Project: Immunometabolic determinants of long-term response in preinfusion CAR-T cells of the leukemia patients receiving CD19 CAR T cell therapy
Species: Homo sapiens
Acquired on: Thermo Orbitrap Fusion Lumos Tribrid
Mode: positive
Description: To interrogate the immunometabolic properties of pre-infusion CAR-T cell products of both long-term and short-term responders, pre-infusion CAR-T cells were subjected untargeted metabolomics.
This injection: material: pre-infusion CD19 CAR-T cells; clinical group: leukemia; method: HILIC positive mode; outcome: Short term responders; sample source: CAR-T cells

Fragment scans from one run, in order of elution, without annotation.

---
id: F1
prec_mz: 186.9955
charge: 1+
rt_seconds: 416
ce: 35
mz: [104.9924]
rel: [100]

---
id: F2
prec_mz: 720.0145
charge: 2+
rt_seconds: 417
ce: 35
mz: [268.9992, 186.9958, 433.0057, 515.0089, 597.0120, 351.0024, 679.0152, 270.0022]
rel: [100, 51, 39, 36, 8, 8, 6, 5]

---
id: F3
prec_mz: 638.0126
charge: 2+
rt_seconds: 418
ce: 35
mz: [268.9991, 186.9958, 433.0056, 515.0087, 351.0023, 270.0024, 597.0120]
rel: [100, 61, 39, 28, 8, 5, 4]

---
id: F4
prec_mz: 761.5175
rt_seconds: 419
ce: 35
mz: [268.9992, 186.9959, 433.0058, 104.9925, 515.0089, 351.0024, 270.0024, 434.0092]
rel: [100, 72, 52, 40, 23, 10, 7, 6]

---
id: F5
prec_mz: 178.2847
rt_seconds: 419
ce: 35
mz: [178.2869, 50.7114, 50.7127, 136.0615, 111.6532, 102.0833, 103.7427, 130.5973, 94.4749, 137.3978, 132.6732, 116.2567, 53.5630, 63.2957]
rel: [100, 24, 22, 19, 15, 15, 14, 14, 13, 13, 12, 12, 12, 12]

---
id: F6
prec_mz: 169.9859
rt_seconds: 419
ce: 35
mz: [169.9859, 97.9538, 121.8450, 104.0392]
rel: [100, 5, 5, 4]

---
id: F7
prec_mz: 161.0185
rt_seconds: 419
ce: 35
mz: [161.0189, 116.0709, 72.0443, 56.9571, 54.0391, 159.0601, 131.1295, 72.9163]
rel: [100, 97, 63, 57, 51, 50, 48, 47]

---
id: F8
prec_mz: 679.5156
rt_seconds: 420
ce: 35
mz: [268.9991, 186.9958, 433.0054, 104.9924, 351.0022, 515.0085, 270.0023, 434.0086]
rel: [100, 72, 51, 49, 13, 9, 5, 5]

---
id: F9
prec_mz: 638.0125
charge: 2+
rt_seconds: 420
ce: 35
mz: [268.9989, 186.9957, 433.0050, 515.0082, 228.9839, 351.0020, 392.9903, 270.0021, 434.0084]
rel: [100, 62, 36, 27, 13, 8, 7, 6, 4]

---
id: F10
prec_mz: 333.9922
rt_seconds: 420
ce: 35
mz: [169.9860, 170.1006, 251.9898]
rel: [100, 65, 8]

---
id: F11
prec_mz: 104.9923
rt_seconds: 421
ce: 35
mz: [64.0156, 104.9924, 66.0654, 50.0415]
rel: [100, 35, 25, 24]

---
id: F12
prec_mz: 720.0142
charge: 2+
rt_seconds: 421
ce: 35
mz: [268.9991, 186.9958, 433.0056, 515.0087, 270.0023, 516.0121, 228.9841, 434.0090, 392.9907, 351.0023, 187.9992, 597.0120, 474.9937, 598.0154]
rel: [100, 54, 35, 29, 21, 15, 14, 14, 8, 8, 6, 6, 6, 4]

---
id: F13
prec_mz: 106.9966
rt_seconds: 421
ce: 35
mz: [50.7117, 91.0542, 98.3279, 98.5763, 83.6123, 61.2975, 73.4178, 85.9571]
rel: [100, 55, 41, 40, 38, 37, 35, 35]

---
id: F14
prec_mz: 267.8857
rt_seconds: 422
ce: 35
mz: [104.9924, 149.6286, 95.2624, 149.6385, 149.6076, 82.2111, 149.5967, 149.6160, 210.8793, 230.3057, 80.8341, 146.5496, 66.1812, 106.2422]
rel: [100, 55, 37, 37, 34, 34, 34, 32, 31, 31, 30, 29, 28, 27]

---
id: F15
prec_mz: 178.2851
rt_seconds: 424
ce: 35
mz: [136.0618, 91.0544, 172.8916, 120.0805]
rel: [100, 42, 20, 17]

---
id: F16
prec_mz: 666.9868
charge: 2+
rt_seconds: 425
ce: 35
mz: [268.9987, 186.9956, 840.9484, 448.9432, 676.9418, 758.9450, 266.9263, 530.9467, 594.9391, 326.9477, 244.9444, 922.9511, 366.9402, 408.9513]
rel: [100, 85, 29, 28, 27, 26, 26, 25, 25, 24, 23, 19, 19, 16]

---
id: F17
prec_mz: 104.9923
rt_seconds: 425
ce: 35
mz: [64.0158, 104.9926, 65.9530]
rel: [100, 39, 23]

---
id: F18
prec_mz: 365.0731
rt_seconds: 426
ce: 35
mz: [283.0704]
rel: [100]

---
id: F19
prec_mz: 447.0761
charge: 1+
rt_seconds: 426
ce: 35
mz: [283.0703]
rel: [100]

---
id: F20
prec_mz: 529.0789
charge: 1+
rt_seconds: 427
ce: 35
mz: [283.0702, 365.0732, 447.0765]
rel: [100, 11, 9]

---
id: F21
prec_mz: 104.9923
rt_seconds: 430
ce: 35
mz: [64.0158, 58.0651, 104.9926, 50.0453]
rel: [100, 25, 17, 13]

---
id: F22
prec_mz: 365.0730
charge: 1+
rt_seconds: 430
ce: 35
mz: [283.0704]
rel: [100]

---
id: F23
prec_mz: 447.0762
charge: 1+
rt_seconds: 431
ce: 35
mz: [283.0705]
rel: [100]

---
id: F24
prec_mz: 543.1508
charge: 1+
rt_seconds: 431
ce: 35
mz: [283.0704, 543.1516]
rel: [100, 33]

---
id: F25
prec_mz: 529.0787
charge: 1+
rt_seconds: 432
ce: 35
mz: [283.0705, 365.0737, 447.0770]
rel: [100, 11, 9]

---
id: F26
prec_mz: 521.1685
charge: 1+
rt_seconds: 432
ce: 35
mz: [283.0705, 521.1697, 261.0884]
rel: [100, 9, 5]

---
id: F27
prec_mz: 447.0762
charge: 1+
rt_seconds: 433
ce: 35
mz: [284.0733, 283.0704, 366.0765]
rel: [100, 52, 5]

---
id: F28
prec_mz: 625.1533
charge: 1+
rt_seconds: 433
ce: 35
mz: [283.0703, 543.1516, 565.1335]
rel: [100, 35, 4]

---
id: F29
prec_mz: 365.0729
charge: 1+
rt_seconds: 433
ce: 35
mz: [284.0737, 283.0706]
rel: [100, 26]

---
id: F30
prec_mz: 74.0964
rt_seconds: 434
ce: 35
mz: [74.0964, 61.0307]
rel: [100, 1]

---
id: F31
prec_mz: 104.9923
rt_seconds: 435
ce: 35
mz: [64.0158, 58.0651, 104.9925, 76.0248]
rel: [100, 36, 17, 14]

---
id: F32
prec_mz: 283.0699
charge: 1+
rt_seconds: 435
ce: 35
mz: [283.0704, 152.9594, 239.0441]
rel: [100, 1, 1]

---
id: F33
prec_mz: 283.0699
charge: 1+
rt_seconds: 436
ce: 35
mz: [239.1054, 152.1533, 109.8838, 70.0289]
rel: [100, 68, 65, 62]

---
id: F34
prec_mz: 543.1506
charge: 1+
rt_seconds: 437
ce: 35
mz: [283.0703, 543.1516]
rel: [100, 28]

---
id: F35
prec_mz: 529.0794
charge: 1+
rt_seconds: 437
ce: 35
mz: [283.0702, 365.0733, 447.0767]
rel: [100, 10, 8]

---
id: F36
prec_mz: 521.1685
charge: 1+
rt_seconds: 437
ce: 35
mz: [283.0702, 521.1690, 261.0883]
rel: [100, 7, 5]

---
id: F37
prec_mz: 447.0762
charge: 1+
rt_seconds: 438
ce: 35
mz: [283.0703]
rel: [100]

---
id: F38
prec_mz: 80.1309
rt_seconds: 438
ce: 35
mz: [62.0886, 60.0746, 53.0386]
rel: [100, 23, 9]

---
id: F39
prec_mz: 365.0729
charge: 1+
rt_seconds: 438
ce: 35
mz: [283.0704]
rel: [100]

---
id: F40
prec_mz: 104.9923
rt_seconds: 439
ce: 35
mz: [64.0158, 58.0651, 104.9921, 59.0685, 95.0492]
rel: [100, 56, 16, 12, 11]

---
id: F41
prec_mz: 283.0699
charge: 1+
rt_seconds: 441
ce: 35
mz: [283.0703, 239.0441, 152.9593]
rel: [100, 1, 1]

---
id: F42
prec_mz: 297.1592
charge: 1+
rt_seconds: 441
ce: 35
mz: [59.0603, 239.1064]
rel: [100, 44]

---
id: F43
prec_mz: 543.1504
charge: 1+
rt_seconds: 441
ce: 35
mz: [283.0703, 543.1514]
rel: [100, 33]

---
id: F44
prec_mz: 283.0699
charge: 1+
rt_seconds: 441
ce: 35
mz: [239.1068, 134.1115, 212.2153, 115.8789]
rel: [100, 29, 27, 25]

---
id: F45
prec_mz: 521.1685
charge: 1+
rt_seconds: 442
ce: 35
mz: [283.0703, 521.1693, 261.0883]
rel: [100, 9, 6]

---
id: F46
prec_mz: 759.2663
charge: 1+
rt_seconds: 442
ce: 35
mz: [283.0704, 521.1697, 261.0884]
rel: [100, 38, 8]

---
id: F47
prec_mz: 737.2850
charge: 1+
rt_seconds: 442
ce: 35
mz: [261.0883, 499.1872]
rel: [100, 31]

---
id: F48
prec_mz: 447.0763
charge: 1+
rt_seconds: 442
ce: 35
mz: [283.0703, 365.0732]
rel: [100, 4]

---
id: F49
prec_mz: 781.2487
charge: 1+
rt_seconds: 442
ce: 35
mz: [283.0703, 543.1513]
rel: [100, 74]

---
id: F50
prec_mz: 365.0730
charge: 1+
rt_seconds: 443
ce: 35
mz: [283.0702]
rel: [100]

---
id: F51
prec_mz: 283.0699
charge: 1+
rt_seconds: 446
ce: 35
mz: [283.0703, 152.9593, 239.0440, 118.9717, 140.9594]
rel: [100, 1, 1, 1, 1]

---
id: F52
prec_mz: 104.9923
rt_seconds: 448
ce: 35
mz: [64.0157, 58.0651, 98.9026]
rel: [100, 80, 20]

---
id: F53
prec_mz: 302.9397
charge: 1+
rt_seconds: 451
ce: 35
mz: [302.9404, 261.0883, 262.0914, 166.8232, 191.0526]
rel: [100, 65, 36, 7, 6]

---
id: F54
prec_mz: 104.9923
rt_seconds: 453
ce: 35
mz: [58.0650, 64.0157, 95.0492]
rel: [100, 64, 31]

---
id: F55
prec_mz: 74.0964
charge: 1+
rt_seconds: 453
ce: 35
mz: [74.0964, 50.7120]
rel: [100, 1]

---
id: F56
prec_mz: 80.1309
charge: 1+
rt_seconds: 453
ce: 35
mz: [62.0886, 53.0385, 60.0745, 66.9462]
rel: [100, 25, 22, 8]

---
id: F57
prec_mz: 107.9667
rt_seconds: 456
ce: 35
mz: [91.0541, 93.0572, 80.0493, 79.0542, 65.0385, 103.8723]
rel: [100, 50, 48, 43, 40, 40]

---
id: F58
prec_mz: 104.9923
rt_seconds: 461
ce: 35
mz: [64.0158, 58.0651, 95.0491, 70.0699]
rel: [100, 92, 29, 26]

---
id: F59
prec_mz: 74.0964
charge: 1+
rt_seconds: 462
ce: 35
mz: [74.0964, 56.0494]
rel: [100, 1]

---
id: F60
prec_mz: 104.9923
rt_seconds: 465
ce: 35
mz: [58.0651, 64.0158, 95.0493, 59.0240]
rel: [100, 54, 22, 19]

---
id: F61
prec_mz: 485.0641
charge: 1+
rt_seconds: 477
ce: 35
mz: [365.1059, 203.0528, 185.0424, 142.9483]
rel: [100, 24, 11, 4]

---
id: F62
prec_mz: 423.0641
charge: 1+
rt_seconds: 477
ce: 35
mz: [365.1060, 203.0529, 185.0424]
rel: [100, 23, 9]

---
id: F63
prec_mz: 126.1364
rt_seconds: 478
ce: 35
mz: [62.0888, 108.0445, 81.0448, 80.0496, 61.0919, 126.1364, 109.0761, 66.0471]
rel: [100, 60, 51, 43, 40, 34, 32, 27]

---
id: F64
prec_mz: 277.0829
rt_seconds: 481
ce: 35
mz: [277.0836, 147.1127, 169.0950, 157.1335, 222.0074, 82.9785, 136.1709, 156.0974]
rel: [100, 45, 44, 38, 17, 17, 15, 15]

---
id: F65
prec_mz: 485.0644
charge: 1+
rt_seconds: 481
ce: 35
mz: [365.1060, 203.0527, 185.0422]
rel: [100, 23, 10]

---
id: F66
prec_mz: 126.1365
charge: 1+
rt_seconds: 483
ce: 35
mz: [62.0886, 108.0445, 126.1364, 109.0763, 111.0872, 53.0387, 81.0446, 93.0517, 61.0918, 85.0286, 83.0603, 104.0855, 67.0177]
rel: [100, 83, 61, 39, 37, 36, 30, 29, 29, 29, 28, 26, 26]

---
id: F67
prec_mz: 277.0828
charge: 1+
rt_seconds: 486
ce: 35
mz: [277.0839, 147.1131, 169.0949, 157.1340, 199.8869, 105.8892, 155.9852, 60.0413]
rel: [100, 36, 32, 30, 14, 12, 12, 11]

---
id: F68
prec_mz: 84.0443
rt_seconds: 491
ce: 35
mz: [84.0444, 56.0494]
rel: [100, 48]

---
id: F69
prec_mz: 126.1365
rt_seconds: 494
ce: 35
mz: [108.0444, 62.0887, 109.0761, 81.0449, 126.1367, 56.0495, 80.0496, 96.9133, 61.0919, 53.0386, 96.0218, 98.0602]
rel: [100, 93, 90, 71, 65, 44, 44, 40, 38, 38, 35, 34]

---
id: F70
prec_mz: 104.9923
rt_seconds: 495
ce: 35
mz: [58.0651, 64.0158, 95.0493, 79.0542]
rel: [100, 54, 32, 21]

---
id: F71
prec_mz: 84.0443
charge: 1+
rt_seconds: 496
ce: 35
mz: [84.0444, 56.0495]
rel: [100, 48]

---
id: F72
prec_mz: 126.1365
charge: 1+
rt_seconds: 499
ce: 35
mz: [108.0445, 62.0886, 81.0447, 126.1366, 53.0386, 109.0760, 61.0921, 65.0247, 100.1132]
rel: [100, 89, 56, 55, 47, 40, 37, 36, 33]

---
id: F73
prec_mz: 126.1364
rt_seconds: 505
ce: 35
mz: [108.0443, 126.1364, 81.0446, 62.0886, 80.0494, 61.0920, 102.9567, 114.8742, 63.9073, 93.0761, 56.0238]
rel: [100, 74, 73, 69, 38, 35, 33, 32, 32, 30, 27]

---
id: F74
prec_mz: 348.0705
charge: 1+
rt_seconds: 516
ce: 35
mz: [136.0617, 348.0707, 97.0283]
rel: [100, 7, 5]

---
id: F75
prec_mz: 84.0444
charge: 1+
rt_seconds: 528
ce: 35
mz: [84.0443, 56.0494]
rel: [100, 51]

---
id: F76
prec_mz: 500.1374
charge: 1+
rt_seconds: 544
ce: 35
mz: [142.0265]
rel: [100]

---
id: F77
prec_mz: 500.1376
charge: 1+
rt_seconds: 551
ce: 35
mz: [142.0265]
rel: [100]

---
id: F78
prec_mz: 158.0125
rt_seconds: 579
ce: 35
mz: [58.0651, 95.0853, 98.9755, 116.9857, 112.0756, 56.9648, 116.9717, 70.0650, 115.0542, 103.9864, 98.0601, 140.0272, 127.9844]
rel: [100, 90, 71, 69, 54, 51, 50, 50, 35, 32, 30, 30, 30]

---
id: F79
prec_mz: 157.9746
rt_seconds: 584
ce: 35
mz: [58.0651, 98.9752, 116.9859, 87.0441, 70.0652, 95.0856, 113.0711, 113.1074, 98.0600, 62.0680, 112.0758, 117.8538, 115.0866, 77.0327]
rel: [100, 90, 66, 49, 46, 45, 43, 38, 34, 34, 33, 31, 31, 27]

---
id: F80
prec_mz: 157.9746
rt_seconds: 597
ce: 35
mz: [58.0652, 98.9753, 116.9860, 87.0441, 112.0758, 70.0650, 72.0444, 134.9965, 116.9718, 141.1022, 95.0857, 57.9348, 57.0700, 115.0349]
rel: [100, 93, 87, 82, 77, 58, 53, 50, 49, 43, 42, 39, 36, 34]

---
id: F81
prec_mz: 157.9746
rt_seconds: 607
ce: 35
mz: [58.0651, 116.9859, 102.0912, 98.9754, 116.9720, 95.0855, 70.0650, 57.9347, 87.0442, 72.0444, 134.9966, 84.0444, 113.0710, 57.0698]
rel: [100, 94, 86, 83, 82, 81, 81, 73, 56, 54, 54, 50, 45, 43]

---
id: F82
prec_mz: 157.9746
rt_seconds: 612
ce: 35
mz: [98.9754, 116.9718, 95.0855, 70.0652, 116.9857, 58.0651, 72.0444, 112.0758, 87.0440, 85.0646, 81.9049, 141.0554, 152.9694, 95.0492]
rel: [100, 88, 87, 73, 72, 66, 66, 57, 56, 48, 46, 46, 45, 43]

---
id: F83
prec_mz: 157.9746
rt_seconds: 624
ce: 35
mz: [116.9859, 98.9752, 70.0651, 95.0855, 116.9719, 58.0651, 152.9690, 87.0440, 134.9966, 98.9614, 112.0756, 87.0916]
rel: [100, 81, 63, 59, 57, 49, 36, 36, 34, 27, 26, 25]

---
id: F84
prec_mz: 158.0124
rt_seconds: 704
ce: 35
mz: [98.9753, 112.0757, 58.0651, 72.0443, 116.9859, 95.0855, 113.1070, 70.0650, 87.0442, 123.0436, 67.0541, 113.0595, 140.0894, 88.9637]
rel: [100, 80, 77, 67, 64, 55, 55, 53, 48, 44, 39, 36, 33, 33]

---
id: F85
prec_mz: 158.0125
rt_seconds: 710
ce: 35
mz: [58.0651, 95.0856, 72.0443, 143.0734, 112.0757, 70.0652, 90.9531, 81.0698, 103.8718, 89.1203]
rel: [100, 62, 61, 49, 41, 41, 35, 35, 32, 32]

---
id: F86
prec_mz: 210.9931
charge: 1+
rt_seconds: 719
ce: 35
mz: [109.1014, 93.0698, 129.9884, 109.8439, 150.0123, 81.0698]
rel: [100, 79, 76, 72, 72, 66]

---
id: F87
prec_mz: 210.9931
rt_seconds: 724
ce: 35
mz: [151.1122, 77.1039, 187.9797, 94.9283]
rel: [100, 97, 94, 87]

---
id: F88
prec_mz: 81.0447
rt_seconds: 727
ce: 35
mz: [54.0338, 79.0543, 62.0886, 81.0446, 71.0002]
rel: [100, 79, 43, 36, 31]

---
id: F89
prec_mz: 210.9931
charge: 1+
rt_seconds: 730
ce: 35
mz: [149.6172, 149.5976, 199.2733, 100.4923, 149.6387, 135.2208, 149.6065, 72.9327, 101.1620, 67.9780]
rel: [100, 62, 56, 55, 54, 52, 51, 51, 51, 46]

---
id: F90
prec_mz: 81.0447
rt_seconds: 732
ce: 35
mz: [62.0886, 54.0338, 81.0446, 79.0542, 53.0385, 56.8978]
rel: [100, 94, 67, 64, 54, 46]

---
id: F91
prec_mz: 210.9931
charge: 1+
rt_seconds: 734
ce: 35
mz: [95.0856, 109.0648, 110.9658, 74.0250]
rel: [100, 75, 63, 62]
